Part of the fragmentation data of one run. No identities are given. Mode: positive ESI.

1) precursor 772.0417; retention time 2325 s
HIGH:
184.045	221.087	239.029	295.077
MID:
148.981	224.806	225.116	268.302	299.013	369.039

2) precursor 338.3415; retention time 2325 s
HIGH:
57.024	83.032	100.087	210.119	213.263	227.079	249.122
MID:
71.097	221.142	277.060

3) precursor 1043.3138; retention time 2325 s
HIGH:
510.907	525.879	552.930
MID:
356.802	383.699	399.716	426.800	441.770	442.902	584.872

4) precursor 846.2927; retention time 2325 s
HIGH:
221.105	225.070	238.996	295.121	299.048
MID:
148.959	184.140	284.897	369.167	787.443

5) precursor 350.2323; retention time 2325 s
HIGH:
171.049	252.120	294.210
MID:
56.954	74.021	133.103	161.196	163.946	206.228	333.239

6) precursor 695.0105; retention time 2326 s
HIGH:
221.128	225.042	239.120	295.037	298.919
MID:
148.947	167.016	369.114	513.920	555.907

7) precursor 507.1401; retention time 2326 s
HIGH:
122.987	381.721
MID:
104.083	124.015	353.714	354.056	412.149	423.912	465.667
LOW:
183.968

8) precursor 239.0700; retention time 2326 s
HIGH:
44.906	57.028	90.992	221.131
MID:
72.998	89.075	95.052	105.074	109.110	123.059

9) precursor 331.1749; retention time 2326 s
HIGH:
99.005
MID:
56.922	71.103	81.058	84.982	91.085	95.106	108.103	177.043	313.141

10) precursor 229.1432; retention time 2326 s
HIGH:
100.065
MID:
55.023	69.060	88.040	108.105	114.049	115.087	150.922
LOW:
95.064	105.065

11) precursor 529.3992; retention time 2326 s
HIGH:
104.086	184.009
MID:
102.089	105.059	185.033	369.267	512.290
LOW:
86.109	103.100	513.321

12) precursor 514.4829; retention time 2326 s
HIGH:
88.021
MID:
357.033	384.774
LOW:
81.013	357.791	382.705	398.406	402.331	426.720	430.729

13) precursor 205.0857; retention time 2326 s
HIGH:
56.982	119.053	121.948	149.099	149.985	164.108	177.909	188.094	191.127
MID:
120.093

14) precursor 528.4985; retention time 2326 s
HIGH:
104.063	184.037
MID:
102.130	511.358
LOW:
85.086	103.098	346.390

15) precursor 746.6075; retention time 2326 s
HIGH:
183.975
MID:
185.032	287.279
LOW:
86.003	147.092	286.235	483.322	601.472	606.615	623.510

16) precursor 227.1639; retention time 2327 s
HIGH:
54.966	83.083
MID:
72.983	100.011
LOW:
57.022	69.068	108.974	121.011	123.118	209.102

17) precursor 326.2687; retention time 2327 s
HIGH:
58.977	241.994
MID:
57.013	61.935	70.984	89.015	117.065	121.052	183.112	308.148

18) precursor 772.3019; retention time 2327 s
HIGH:
184.037
MID:
221.044	224.928	239.059	299.105
LOW:
149.058	268.229	295.174	369.147	490.042

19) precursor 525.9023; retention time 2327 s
HIGH:
371.731	399.749
MID:
441.668
LOW:
356.039	370.672	383.717	384.877	398.690	442.835	483.862

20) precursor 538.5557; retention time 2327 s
HIGH:
384.872	412.740	454.732
MID:
97.107	184.177	356.703	384.443	413.229	496.914
LOW:
281.325

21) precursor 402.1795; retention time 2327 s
HIGH:
99.049	221.081	222.038	225.090	226.070	240.106	296.043
MID:
171.150	239.055	300.070

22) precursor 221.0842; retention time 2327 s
HIGH:
149.021
MID:
73.067	90.997
LOW:
56.984	75.014	93.020	107.039	121.077	176.972	209.077

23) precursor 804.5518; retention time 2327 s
HIGH:
621.501
MID:
86.095	146.972	184.006	599.641	745.534
LOW:
495.390	551.432	575.535	622.157

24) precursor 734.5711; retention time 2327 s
HIGH:
184.018
MID:
185.072

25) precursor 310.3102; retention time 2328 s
HIGH:
58.991	96.991	101.049
MID:
56.957	69.020	70.987	83.066	123.088	135.119	264.917

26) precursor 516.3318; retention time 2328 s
HIGH:
119.005	355.187	516.339
MID:
85.029	327.252	498.215	499.348
LOW:
71.033	281.091	412.966

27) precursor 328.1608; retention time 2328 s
HIGH:
221.089	239.085
MID:
99.083	225.028
LOW:
56.927	72.986	91.038	227.032	229.067	234.102

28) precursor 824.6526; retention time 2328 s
HIGH:
184.042
MID:
641.589	765.593
LOW:
102.037	184.973	186.029	548.879	551.453	569.370	672.399

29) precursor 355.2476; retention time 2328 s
HIGH:
56.982	73.080	91.105	250.134	286.027
MID:
73.971	92.060	249.052	268.181	270.170

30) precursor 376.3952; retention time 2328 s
HIGH:
81.084	95.063	99.101	147.125	175.149	341.263
MID:
56.917	102.080	189.032	215.081

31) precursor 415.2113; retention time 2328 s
HIGH:
120.077
MID:
90.984	345.897
LOW:
72.906	73.995	85.082	111.002	118.895	129.047	202.089

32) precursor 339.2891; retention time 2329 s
HIGH:
56.969	68.964	71.068	80.990	95.030	97.125	109.116	111.099	283.137	322.376

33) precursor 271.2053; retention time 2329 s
HIGH:
56.959	88.013	142.091
MID:
71.074	81.016	94.992	109.091	130.010	147.095	229.027

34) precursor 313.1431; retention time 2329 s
HIGH:
121.138	139.136	203.085	226.146
MID:
54.939	56.913	71.043	81.063	90.992	148.987

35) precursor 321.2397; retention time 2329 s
HIGH:
68.971	81.099	83.039	95.007	99.025	111.117	121.120
MID:
71.014	109.061	135.090

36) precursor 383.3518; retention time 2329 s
HIGH:
356.743
MID:
56.958	58.907	202.049	328.067
LOW:
81.063	97.003	117.107	123.089	321.321

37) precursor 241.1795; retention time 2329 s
HIGH:
54.916	57.000	69.027	82.931	95.083	157.122
MID:
97.042	185.132	213.042	222.971

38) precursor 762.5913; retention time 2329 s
HIGH:
184.045
MID:
185.031	762.590
LOW:
186.033

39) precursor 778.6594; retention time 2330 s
HIGH:
271.034	491.374
MID:
239.098	242.949	254.816	255.128	479.502	507.393	595.520	718.897

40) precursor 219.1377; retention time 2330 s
HIGH:
100.079	156.066
MID:
55.001	101.003	111.067	112.053	129.061	174.101
LOW:
102.051	203.141

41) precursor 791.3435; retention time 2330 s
HIGH:
493.469	495.507	519.530	521.476	547.488	575.558
MID:
81.034	95.009	184.002	549.544

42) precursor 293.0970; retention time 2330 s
HIGH:
101.073	123.048
MID:
148.967	197.144
LOW:
57.012	95.006	121.116	209.095	237.216	250.991

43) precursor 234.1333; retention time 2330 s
HIGH:
111.026	154.991	173.037	217.138
MID:
44.914	56.919	82.986	101.000	129.076	199.067

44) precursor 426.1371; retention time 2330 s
HIGH:
355.891
MID:
101.110	183.929	229.051	383.976	397.785
LOW:
100.021	271.166	366.141	384.412

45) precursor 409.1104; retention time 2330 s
HIGH:
228.971	270.944
MID:
57.048	68.972	70.995	83.020	85.093	97.029	356.660	391.328

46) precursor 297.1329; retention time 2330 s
HIGH:
56.993	91.114	225.016	227.036
MID:
69.073	73.093	81.114	83.017	97.049	282.846

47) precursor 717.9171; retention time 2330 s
HIGH:
183.999	386.728	428.795	470.721	485.821	512.911	580.969
MID:
516.727	523.780	607.975

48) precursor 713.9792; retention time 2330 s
HIGH:
383.761	425.740	467.881	509.863	513.814	541.972	577.973
MID:
355.755	564.013	605.052

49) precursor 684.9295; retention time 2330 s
HIGH:
355.059	358.923	359.958	429.187	430.067
MID:
72.994	356.045	411.167	476.863	532.824

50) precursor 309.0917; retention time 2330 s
HIGH:
58.984
MID:
56.967	123.060
LOW:
69.051	81.061	97.097	109.013	135.006	137.101	291.286

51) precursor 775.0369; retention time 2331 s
HIGH:
314.262	315.337	509.857	541.946
MID:
383.736	425.730	467.869	513.861	577.996	714.983

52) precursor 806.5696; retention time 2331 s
HIGH:
184.063
MID:
623.569
LOW:
86.111	125.049	146.916	601.530	747.464

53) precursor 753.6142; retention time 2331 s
HIGH:
184.107
MID:
185.135	186.067
LOW:
86.119	570.506

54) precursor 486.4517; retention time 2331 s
HIGH:
59.936
MID:
102.090	202.064	374.421
LOW:
123.130	133.106	284.777	374.901	386.348	402.800

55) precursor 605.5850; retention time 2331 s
HIGH:
299.274	300.308	346.349	347.376	571.586
MID:
70.946	80.922	265.213	398.705	564.766

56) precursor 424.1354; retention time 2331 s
HIGH:
99.064
MID:
352.006	353.876	381.804
LOW:
56.956	85.062	132.939	142.075	283.023	354.745

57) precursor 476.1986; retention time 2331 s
HIGH:
142.010
MID:
149.027	167.024	202.187	226.967	239.897	284.201	297.054	302.122	372.059

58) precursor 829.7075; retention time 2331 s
HIGH:
183.997
MID:
86.022	285.166	298.977	299.340	550.554	563.365	646.533
LOW:
297.117	770.570

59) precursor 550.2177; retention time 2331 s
HIGH:
384.713	426.783
MID:
356.661	357.058	468.735	510.883
LOW:
222.109	239.041	240.965	372.099

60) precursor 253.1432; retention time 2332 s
HIGH:
56.966	99.009	141.072	197.058	253.142
MID:
69.020	70.978	81.023	95.005	123.059

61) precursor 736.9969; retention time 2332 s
HIGH:
468.875	510.751	553.023	620.040	658.967
MID:
356.747	426.858	616.835	619.638	677.523

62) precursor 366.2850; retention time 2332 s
HIGH:
56.893	88.101	97.000	101.027
MID:
58.938	81.057	83.029	95.102	156.930	349.127

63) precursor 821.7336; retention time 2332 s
HIGH:
184.093	521.535	522.447	523.487	524.432	549.466
MID:
548.515	550.503	576.306	604.671

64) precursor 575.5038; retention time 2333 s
HIGH:
575.501
MID:
81.032	83.106	95.067	109.133
LOW:
67.088	97.053	123.106	239.275	263.231

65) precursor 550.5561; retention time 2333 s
HIGH:
221.039	225.064	239.050	299.007
MID:
149.080	167.045	295.063	354.960	369.028	382.798

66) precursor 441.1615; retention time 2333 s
HIGH:
99.071
MID:
352.159	356.765	381.323
LOW:
95.044	123.012	159.036	180.933	265.145	398.841

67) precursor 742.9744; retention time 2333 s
HIGH:
184.084	411.691	495.826	510.826	537.845	619.937
MID:
426.726	468.344	468.836	538.374

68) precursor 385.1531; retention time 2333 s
HIGH:
149.029	225.051	227.045	241.023	301.005	358.797
MID:
91.037	167.020	223.065	239.064

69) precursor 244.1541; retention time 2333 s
HIGH:
54.990	83.039
MID:
73.033	112.028	159.950	216.003
LOW:
120.945	132.091	188.226	226.116

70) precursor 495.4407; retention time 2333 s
HIGH:
383.160	439.262
MID:
56.966	71.053	83.050	85.055	95.056	109.074	183.183	327.024

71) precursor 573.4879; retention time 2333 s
HIGH:
67.036	81.092	83.041	95.082	121.126	135.118	237.168
MID:
69.009	97.085	123.121

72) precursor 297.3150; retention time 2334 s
HIGH:
54.995	57.000	227.083
MID:
69.102	72.963	91.097	97.049	111.076	225.077	282.952

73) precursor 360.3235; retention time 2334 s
HIGH:
68.907	95.117	99.078	129.036	185.034	343.172
MID:
81.090	148.993	163.066	333.131

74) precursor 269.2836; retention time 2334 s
HIGH:
99.012
MID:
54.932	57.027
LOW:
68.999	71.004	81.099	97.024	109.144	125.069	213.145

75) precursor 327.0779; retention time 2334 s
HIGH:
221.065	239.087
MID:
57.002	73.009	98.995	224.936	225.273
LOW:
91.015	227.066	237.205

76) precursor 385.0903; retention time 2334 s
HIGH:
225.076	356.749
MID:
73.033	99.088	149.010	167.044	221.045	226.982	238.965	299.036

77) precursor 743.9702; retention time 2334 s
HIGH:
270.992	454.862	496.849	511.948	525.859	538.917	621.009
MID:
412.695	469.845	620.617

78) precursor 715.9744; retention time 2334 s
HIGH:
356.666	384.750	426.785	468.746	483.857	510.881	514.725	578.903	606.036
MID:
542.912

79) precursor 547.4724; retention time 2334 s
HIGH:
81.027	95.132	109.139
MID:
66.984	69.031	83.078	97.095	123.142	135.142	211.225

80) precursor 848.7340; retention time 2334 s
HIGH:
73.946	184.107
MID:
551.646	575.437	577.527
LOW:
549.456	551.305	592.559	665.623	789.491

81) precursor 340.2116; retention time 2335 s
HIGH:
56.981	83.107	100.105	210.098	213.187	249.180
MID:
69.007	164.997	182.143	193.064

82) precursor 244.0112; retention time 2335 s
HIGH:
54.994	83.029
MID:
72.928	159.962	188.039	216.018	226.223
LOW:
56.911	68.994	141.115

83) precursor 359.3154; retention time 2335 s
HIGH:
99.057
MID:
56.958	83.002	95.001	97.086	100.032	177.122	270.004	341.275
LOW:
81.078

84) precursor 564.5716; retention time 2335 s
HIGH:
71.009	120.975
MID:
83.046	85.088	192.952	219.215	223.009	237.121	494.769	522.796

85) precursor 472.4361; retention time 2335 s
HIGH:
102.085	231.192	356.700
MID:
81.035	139.076	213.028	284.930	357.201	358.370	384.748

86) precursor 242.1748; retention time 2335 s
HIGH:
57.064	200.094
MID:
69.018	87.947	95.062	111.025	168.997	186.017	197.087	224.126

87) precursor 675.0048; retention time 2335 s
HIGH:
382.851	424.801	466.858	509.013	523.894	551.066
MID:
354.832	397.665	481.894	582.987

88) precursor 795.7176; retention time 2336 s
HIGH:
184.015
MID:
184.986	497.451
LOW:
86.052	496.471	498.449	521.632	522.413	577.551	578.577

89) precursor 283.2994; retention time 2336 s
HIGH:
142.034
MID:
54.936	88.058
LOW:
57.042	83.067

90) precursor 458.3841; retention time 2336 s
HIGH:
127.100	181.011	203.133
MID:
74.010	85.012	88.030	199.006	308.255	315.224	440.375

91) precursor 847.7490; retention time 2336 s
HIGH:
549.514	550.540	574.391	575.540	576.497	847.744
MID:
81.025	184.031	547.435	548.419

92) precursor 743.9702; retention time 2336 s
HIGH:
286.214
MID:
184.036	414.745	456.879	498.856	513.713	514.045	540.876	622.859
LOW:
703.868

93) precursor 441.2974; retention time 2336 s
HIGH:
99.005
MID:
352.123
LOW:
71.015	102.069	109.081	121.045	158.987	181.066	265.227	381.245

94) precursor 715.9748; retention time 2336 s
HIGH:
384.684	385.822	427.713	443.063	468.792	469.812	511.842	515.765	580.020	607.041

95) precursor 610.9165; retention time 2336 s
HIGH:
355.015	355.945	356.282
MID:
73.012	221.146	384.901	426.969	468.830	483.838	510.692

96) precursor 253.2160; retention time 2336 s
HIGH:
57.007	99.050	140.997	197.143
MID:
68.991	71.095	83.086	95.078	109.133	179.105

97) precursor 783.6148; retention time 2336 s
HIGH:
184.027
MID:
185.031
LOW:
600.483	724.559

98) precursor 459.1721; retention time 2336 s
HIGH:
148.958	159.019	225.053	226.085	240.091	300.120	383.321
MID:
166.966	222.078	239.143

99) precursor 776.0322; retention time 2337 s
HIGH:
384.700	426.813	468.929	483.781	510.966	514.863	542.917	578.945	606.074	715.971

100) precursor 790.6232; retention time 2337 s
HIGH:
184.047
MID:
185.090	186.119
LOW:
86.067	607.636	731.485

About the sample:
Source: Homo sapiens
Acquired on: Orbitrap Eclipse
Material: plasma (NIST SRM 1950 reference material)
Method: MS/MS in quadrupole linear ion trap
Data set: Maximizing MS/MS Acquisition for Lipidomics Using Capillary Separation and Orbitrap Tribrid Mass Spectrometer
